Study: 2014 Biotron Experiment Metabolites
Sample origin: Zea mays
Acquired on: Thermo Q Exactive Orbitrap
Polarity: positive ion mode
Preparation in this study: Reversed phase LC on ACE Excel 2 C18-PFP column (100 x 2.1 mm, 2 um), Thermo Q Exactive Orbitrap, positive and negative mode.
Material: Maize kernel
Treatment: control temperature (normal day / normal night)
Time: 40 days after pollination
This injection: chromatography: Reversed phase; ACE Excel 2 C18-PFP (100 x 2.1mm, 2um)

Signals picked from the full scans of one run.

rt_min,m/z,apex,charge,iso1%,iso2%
7.44,283.1755,2.3e5,-,-,-
7.44,146.0388,1.2e5,-,-,-
7.46,295.1652,4.1e5,1,16,-
7.46,138.4954,1.0e5,-,-,-
7.46,317.1475,8.3e4,-,-,-
7.46,307.1652,5.8e5,1,18,-
7.47,102.0067,2.0e5,-,-,-
7.47,329.1470,1.2e5,-,-,-
7.47,91.0252,1.2e5,-,-,-
7.48,91.0282,8.8e5,-,-,-
7.48,102.0616,2.3e5,-,-,-
7.49,130.5093,5.7e5,-,-,-
7.49,518.1817,1.1e5,-,-,-
7.50,83.5176,1.4e5,-,-,-
7.50,179.0031,9.1e4,-,-,-
7.50,225.1100,1.7e5,-,-,-
7.51,82.0229,3.8e5,-,-,-
7.51,192.1385,2.0e5,-,-,-
7.51,94.5466,1.6e5,-,-,-
7.51,91.0252,1.4e5,-,-,-
7.51,112.5200,9.1e4,-,-,-
7.52,113.0172,1.8e5,-,-,-
7.52,154.9903,8.6e5,1,2,-
7.52,123.0491,7.0e5,-,-,-
7.52,218.9845,3.2e5,-,-,-
7.52,301.1193,2.7e5,1,12,-
7.52,123.0408,1.2e5,-,-,-
7.52,379.1359,1.0e5,-,-,-
7.52,200.9913,8.3e4,-,-,-
7.53,166.0036,7.3e4,-,-,-
7.54,227.9828,2.6e5,-,-,-
7.54,112.5200,8.2e4,-,-,-
7.54,231.1707,7.0e4,-,-,-
7.56,102.0074,2.4e5,-,-,-
7.56,138.0553,1.1e5,-,-,-
7.56,345.1309,8.1e4,-,-,-
7.57,502.1500,6.9e4,-,-,-
7.58,245.5605,3.3e5,2,22,-
7.58,102.0558,8.1e4,-,-,-
7.58,312.1656,6.9e4,-,-,-
7.59,392.0954,4.3e5,1,20,-
7.59,187.5600,2.1e5,-,-,-
7.59,317.1206,1.4e5,-,-,-
7.59,208.0947,1.3e5,-,-,-
7.59,293.1494,1.0e5,-,-,-
7.59,208.0733,9.6e4,-,-,-
7.59,150.1280,9.1e4,-,-,-
7.59,208.0606,6.9e4,-,-,-
7.59,225.0471,7.3e5,2,22,-
7.59,91.5245,1.1e5,-,-,-
7.59,162.0023,1.1e5,-,-,-
7.59,347.1313,9.1e4,-,-,-
7.59,233.0331,8.9e4,-,-,-
7.60,89.5043,6.9e4,-,-,-
7.61,94.5464,2.0e5,-,-,-
7.61,202.5653,1.5e5,-,-,-
7.61,349.0931,7.3e4,-,-,-
7.62,203.5460,1.6e5,-,-,-
7.62,83.5176,1.4e5,-,-,-
7.62,102.0125,9.7e4,-,-,-
7.63,112.5202,8.7e4,-,-,-
7.63,90.0090,7.0e4,-,-,-
7.63,344.2282,3.1e5,1,17,-
7.63,372.2594,1.4e5,1,18,-
7.63,327.2012,8.0e4,-,-,-
7.64,70.0133,5.1e5,-,-,-
7.64,349.1832,4.1e5,1,17,-
7.66,199.9928,9.4e4,-,-,-
7.67,91.0282,8.1e5,-,-,-
7.67,70.0133,4.9e5,-,-,-
7.67,89.5043,7.9e4,-,-,-
7.67,124.0396,6.9e4,-,-,-
7.68,180.0995,2.6e5,-,-,-
7.68,73.5325,9.8e4,-,-,-
7.70,102.0076,2.4e5,-,-,-
7.70,263.5656,1.8e5,-,-,-
7.70,117.0915,9.3e4,-,-,-
7.71,158.1179,1.4e5,-,-,-
7.71,187.5600,1.4e5,2,21,-
7.71,510.1595,1.2e5,-,-,-
7.71,73.0657,9.4e4,-,-,-
7.71,488.1768,1.1e5,-,-,-
7.71,155.5049,1.1e5,-,-,-
7.71,112.5202,9.9e4,-,-,-
7.72,192.0964,1.2e5,-,-,-
7.72,135.0626,1.1e5,-,-,-
7.72,317.1206,9.6e4,-,-,-
7.72,235.1446,3.4e5,1,12,-
7.72,257.1265,2.6e5,1,23,-
7.72,892.6575,1.1e5,-,-,-
7.72,292.0684,7.9e4,-,-,-
7.72,131.1071,7.8e4,-,-,-
7.73,209.1197,9.3e5,1,9,-
7.73,91.0282,7.7e5,-,-,-
7.73,207.1103,3.6e5,-,-,-
7.73,83.5176,1.3e5,-,-,-
7.73,174.0336,7.6e4,-,-,-
7.73,162.1107,6.9e4,-,-,-
7.73,188.0710,7.4e5,1,11,-
7.73,223.0127,7.7e4,-,-,-
7.73,152.9951,7.4e4,-,-,-
7.74,70.0133,4.7e5,-,-,-
7.75,190.0833,8.2e4,-,-,-
7.76,361.1470,1.3e5,-,-,-
7.76,142.0978,7.1e4,-,-,-
7.76,90.0090,6.9e4,-,-,-
7.77,91.0282,7.8e5,-,-,-
7.77,209.5732,2.4e5,-,-,-
7.77,104.5325,1.4e5,-,-,-
7.79,215.1257,1.3e5,-,-,-
7.80,70.0132,4.8e5,-,-,-
7.80,94.5463,1.9e5,-,-,-
7.80,91.0252,1.3e5,-,-,-
7.80,892.9044,9.4e4,-,-,-
7.81,393.2088,2.3e5,1,19,-
7.81,388.2546,2.2e5,1,18,-
7.81,416.2852,7.2e4,-,-,-
7.82,83.5176,1.3e5,-,-,-
7.84,241.5521,7.5e4,-,-,-
7.84,112.5201,1.1e5,-,-,-
7.84,224.1254,8.6e4,-,-,-
7.84,90.0090,8.0e4,-,-,-
7.85,124.0396,7.1e4,-,-,-
7.85,73.5324,1.1e5,-,-,-
7.85,209.0522,1.0e5,-,-,-
7.85,206.0204,8.4e4,-,-,-
7.86,360.1057,1.7e5,1,20,-
7.86,229.5656,1.2e5,-,-,-
7.86,480.1484,7.1e4,-,-,-
7.86,338.1237,2.9e5,1,21,-
7.86,113.0363,2.3e5,-,-,-
7.86,290.0789,1.1e5,2,28,-
7.87,91.0252,1.3e5,-,-,-
7.88,102.0622,2.4e5,-,-,-
7.88,111.1174,7.6e4,-,-,-
7.88,70.0133,5.1e5,-,-,-
7.88,82.0199,9.4e4,-,-,-
7.89,102.0080,2.2e5,-,-,-
7.89,450.1115,1.2e5,-,-,-
7.89,112.5200,9.8e4,-,-,-
7.89,125.0601,7.1e4,-,-,-
7.90,102.0457,2.6e5,-,-,-
7.90,102.0232,2.1e5,-,-,-
7.91,102.0616,2.7e5,-,-,-
7.92,223.0941,7.7e4,-,-,-
7.93,449.1089,4.8e5,-,-,-
7.93,83.5176,1.7e5,-,-,-
7.93,287.1364,4.6e5,1,17,-
7.93,112.5200,1.1e5,-,-,-
7.93,102.0560,1.1e5,-,-,-
7.94,265.1546,6.2e5,1,15,-
7.94,82.0199,8.6e4,-,-,-
7.95,102.0067,2.5e5,-,-,-
7.96,110.5192,1.9e5,-,-,-
7.96,222.0760,1.3e5,-,-,-
7.96,432.2800,1.8e5,1,21,-
7.96,437.2365,1.5e5,1,25,-
7.97,90.5075,1.8e5,-,-,-
7.98,158.0967,2.3e5,1,10,-
7.98,376.1003,1.3e5,-,-,-
7.98,114.0739,1.2e5,-,-,-
7.99,91.0281,7.6e5,-,-,-
7.99,149.1174,7.2e5,-,-,-
7.99,194.1754,2.6e5,-,-,-
7.99,102.0074,2.6e5,-,-,-
7.99,112.5201,9.5e4,-,-,-
7.99,319.1509,7.2e4,-,-,-
8.00,91.0252,1.3e5,-,-,-
8.00,180.0702,9.2e4,-,-,-
8.00,103.0758,7.8e4,-,-,-
8.01,166.1438,1.1e5,-,-,-
8.01,257.0998,7.4e4,-,-,-
8.02,164.5341,2.6e5,2,17,-
8.02,102.0565,9.3e4,-,-,-
8.02,185.0473,2.0e5,2,18,-
8.02,90.0089,7.3e4,-,-,-
8.03,255.5678,1.7e5,2,27,-
8.03,230.0422,1.0e5,-,-,-
8.03,208.0605,5.2e5,1,13,-
8.03,216.1386,3.4e5,1,12,-
8.03,195.9938,3.0e5,-,-,-
8.03,102.0615,2.6e5,-,-,-
8.03,472.1814,1.0e5,-,-,-
8.04,494.1639,3.0e5,-,-,-
8.04,197.9928,1.2e5,-,-,-
8.04,131.1626,7.0e4,-,-,-
8.06,102.0069,2.6e5,-,-,-
8.07,283.1517,1.1e5,-,-,-
8.07,130.1593,8.5e5,-,-,-
8.07,111.5223,2.7e5,-,-,-
8.07,276.9892,9.8e4,-,-,-
8.07,88.5097,8.4e4,-,-,-
8.10,476.3072,1.2e5,1,22,-
8.10,112.5199,8.8e4,-,-,-
8.10,91.0282,7.3e5,-,-,-
8.10,163.0459,2.5e5,-,-,-
8.10,113.0363,1.8e5,-,-,-
8.10,481.2632,1.5e5,1,19,-
8.10,217.9987,1.1e5,-,-,-
8.10,153.0912,9.7e4,-,-,-
8.11,83.5176,1.6e5,-,-,-
8.12,99.0560,6.7e5,-,-,-
8.12,90.0090,9.3e4,-,-,-
8.13,102.0460,2.9e5,-,-,-
8.14,90.5074,1.6e5,-,-,-
8.15,439.1575,9.9e4,1,30,-
8.15,112.5201,7.8e4,-,-,-
8.15,73.5324,1.2e5,-,-,-
8.16,275.0730,2.8e5,2,25,-
8.16,338.1237,1.4e5,-,-,-
8.16,248.5781,1.3e5,2,23,-
8.16,492.1472,1.2e5,1,23,-
8.16,228.0650,8.8e4,-,-,-
8.16,487.1930,8.2e4,1,26,-
8.16,239.5725,7.6e4,-,-,-
8.16,470.1650,8.8e4,-,-,-
8.17,70.0132,4.2e5,-,-,-
8.18,83.5176,1.3e5,-,-,-
8.18,112.5200,1.0e5,-,-,-
8.18,82.0198,9.2e4,-,-,-
8.18,91.5052,8.4e4,-,-,-
8.18,222.1101,7.5e4,-,-,-
8.20,82.0229,3.9e5,-,-,-
8.20,375.1259,1.4e5,1,20,-
8.20,159.1019,1.2e5,-,-,-
8.20,177.1122,8.4e4,-,-,-
8.20,216.5626,2.4e5,2,20,-
8.21,525.2890,8.4e4,-,-,-
8.21,112.5200,7.8e4,-,-,-
8.21,520.3340,7.7e4,1,35,-
8.23,102.0618,2.6e5,-,-,-
8.23,127.1120,2.1e5,-,-,-
8.23,109.1018,1.4e5,-,-,-
8.24,83.5176,1.4e5,-,-,-
8.24,112.5201,8.6e4,-,-,-
8.24,70.0133,4.5e5,-,-,-
8.24,102.0067,2.6e5,-,-,-
8.24,102.0232,2.3e5,-,-,-
8.24,269.1721,1.6e5,1,15,-
8.24,91.0251,1.2e5,-,-,-
8.24,90.0090,8.6e4,-,-,-
8.25,149.0235,8.6e4,-,-,-
8.26,195.0653,9.7e4,-,-,-
8.27,91.0281,6.5e5,-,-,-
8.27,379.0999,9.4e4,-,-,-
8.27,186.0187,8.6e4,-,-,-
8.29,72.0817,3.6e5,-,-,-
8.29,90.5074,1.6e5,-,-,-
8.29,331.1364,1.1e5,-,-,-
8.29,215.0808,9.1e4,-,-,-
8.30,102.0080,2.3e5,-,-,-
8.30,308.0462,8.2e4,-,-,-
8.30,90.0088,7.2e4,-,-,-
8.31,102.0621,2.6e5,-,-,-
8.31,194.5676,1.3e5,-,-,-
8.31,112.5200,8.5e4,-,-,-
8.31,188.0469,1.1e5,-,-,-
8.31,557.0906,7.0e4,-,-,-
8.32,102.0069,2.7e5,-,-,-
8.32,307.5445,2.4e5,-,-,-
8.32,537.1150,2.3e5,-,-,-
8.32,90.5075,1.7e5,-,-,-
8.32,163.0390,1.7e5,-,-,-
8.32,533.0935,1.0e5,-,-,-
8.32,315.0266,7.4e4,-,-,-
8.32,287.0536,8.0e4,-,-,-
8.33,102.0081,2.0e5,-,-,-
8.33,536.1121,9.9e5,-,-,-
8.33,165.0549,7.4e4,-,-,-
8.34,95.0446,2.9e5,-,-,-
8.34,147.0441,9.4e4,-,-,-
8.34,575.1013,1.8e5,1,26,-
8.34,296.0363,8.3e4,-,-,-
8.36,316.5495,2.3e5,2,29,-
8.36,170.1178,2.2e5,-,-,-
8.36,188.1283,1.9e5,-,-,-
8.36,553.1183,1.7e5,1,25,-
8.36,203.1392,9.7e4,-,-,-
8.36,210.1100,9.4e4,-,-,-
8.37,91.0282,6.5e5,-,-,-
8.37,83.5176,1.4e5,-,-,-
8.37,103.5324,1.0e5,-,-,-
8.37,112.5202,9.4e4,-,-,-
8.38,82.0230,4.2e5,-,-,-
8.38,82.0198,8.8e4,-,-,-
8.39,238.1415,1.2e5,-,-,-
8.40,94.5462,2.4e5,-,-,-
8.40,171.0058,1.3e5,-,-,-
8.40,91.0282,6.5e5,-,-,-
8.41,82.0228,3.7e5,-,-,-
8.41,90.0089,7.4e4,-,-,-
8.42,112.5201,7.9e4,-,-,-
8.42,91.0252,1.1e5,-,-,-
8.43,70.0132,4.2e5,-,-,-
8.44,102.0079,2.3e5,-,-,-
8.45,102.0120,1.2e5,-,-,-
8.45,83.5175,1.4e5,-,-,-
8.46,102.0610,2.7e5,-,-,-
8.46,225.0758,9.5e4,-,-,-
8.47,82.0229,4.0e5,-,-,-
8.47,292.5858,1.5e5,2,33,-
8.47,207.0656,1.4e5,-,-,-
8.47,112.5201,8.8e4,-,-,-
8.47,102.0071,2.9e5,-,-,-
8.47,102.0554,1.2e5,-,-,-
8.47,291.0867,1.2e5,-,-,-
8.47,527.1738,1.1e5,1,24,-
8.47,272.0729,7.2e4,-,-,-
8.48,495.2984,8.0e4,1,37,-
8.49,493.2803,8.6e5,1,32,-
8.49,247.1442,1.2e5,2,41,-
8.49,177.0548,1.0e5,-,-,-
8.49,137.1327,8.2e4,-,-,-
8.49,125.0965,7.7e4,-,-,-
8.49,102.0617,2.7e5,-,-,-
8.49,195.0654,1.2e5,-,-,-
8.50,123.0462,1.9e5,-,-,-
8.50,309.0966,7.5e4,-,-,-
8.50,90.0089,7.3e4,-,-,-
8.50,70.0132,3.5e5,-,-,-
8.51,217.1914,1.8e5,-,-,-
8.51,212.1256,9.6e4,-,-,-
8.52,519.1147,2.6e5,1,28,-
8.52,235.0939,9.5e4,-,-,-
8.52,259.0505,8.5e4,-,-,-
8.53,155.1069,1.2e5,-,-,-
8.53,91.0282,6.3e5,-,-,-
8.53,70.0133,3.6e5,-,-,-
8.53,195.1188,1.9e5,-,-,-
8.53,273.1671,1.5e5,-,-,-
8.54,172.1333,9.3e5,-,-,-
8.54,83.5176,1.4e5,-,-,-
8.55,192.0658,3.6e5,1,15,-
8.55,177.0499,1.7e5,-,-,-
8.55,156.5367,1.6e5,-,-,-
8.55,146.5704,1.4e5,-,-,-
8.55,549.1234,8.5e4,-,-,-
8.55,638.1510,7.8e4,1,41,-
8.56,252.1569,8.2e4,-,-,-
8.58,359.5500,7.8e4,-,-,-
8.59,70.0132,3.5e5,-,-,-
8.59,173.1366,8.4e4,-,-,-
8.59,99.0560,6.8e5,-,-,-
8.59,661.1025,1.9e5,1,29,-
8.59,112.5201,8.4e4,-,-,-
8.60,619.0932,1.8e5,-,-,-
8.60,643.0920,1.7e5,1,29,-
8.60,83.5176,1.4e5,-,-,-
8.60,265.1434,1.0e5,-,-,-
8.60,330.0304,2.0e5,2,35,-
8.60,262.5939,7.9e4,-,-,-
8.61,91.0281,6.2e5,-,-,-
8.61,358.0264,1.3e5,2,56,-
8.62,229.1413,2.0e5,-,-,-
8.62,91.0252,8.9e4,-,-,-
8.62,143.1069,8.3e4,-,-,-
8.62,112.5201,7.3e4,-,-,-
8.63,206.0815,1.0e5,-,-,-
8.64,73.5324,1.1e5,-,-,-
8.64,224.0574,8.0e4,-,-,-
8.64,183.9892,7.5e4,-,-,-
8.64,207.1590,6.9e4,-,-,-
8.64,91.0281,5.8e5,-,-,-
8.65,83.5176,1.6e5,-,-,-
8.65,128.1074,1.1e5,-,-,-
8.67,126.0057,8.0e4,-,-,-
8.68,339.0368,4.3e5,2,30,-
8.68,639.1196,2.3e5,1,29,-
8.68,148.0522,2.1e5,-,-,-
8.68,168.5653,9.8e4,-,-,-
8.68,427.1579,7.7e4,-,-,-
8.69,454.2346,2.2e5,1,28,-
8.69,242.5781,9.4e4,-,-,-
8.69,112.5201,9.0e4,-,-,-
8.69,222.0650,1.2e5,-,-,-
8.70,148.0343,8.9e4,-,-,-
8.70,163.0391,8.2e4,-,-,-
8.71,102.0618,2.8e5,-,-,-
8.71,123.5455,1.1e5,-,-,-
8.72,233.5547,1.2e5,2,19,-
8.72,123.5507,7.1e4,-,-,-
8.72,177.0546,1.1e5,-,-,-
8.73,91.0251,1.2e5,-,-,-
8.73,285.1312,8.1e4,-,-,-
8.73,102.0118,1.3e5,-,-,-
8.74,267.1565,3.0e5,1,16,-
8.74,102.0561,1.2e5,-,-,-
8.74,195.0654,9.2e4,-,-,-
8.75,288.1044,7.3e4,-,-,-
8.76,70.0132,3.5e5,-,-,-
8.76,180.0497,1.7e5,2,21,-
8.76,239.0918,1.0e5,-,-,-
8.76,112.5201,9.1e4,-,-,-
8.76,261.0732,7.3e4,-,-,-
8.76,109.0424,1.3e5,-,-,-
8.77,91.0282,5.8e5,-,-,-
8.77,72.0817,3.1e5,-,-,-
8.79,156.0424,1.4e5,-,-,-
8.79,110.0331,6.8e4,-,-,-
8.80,448.1581,1.2e5,-,-,-
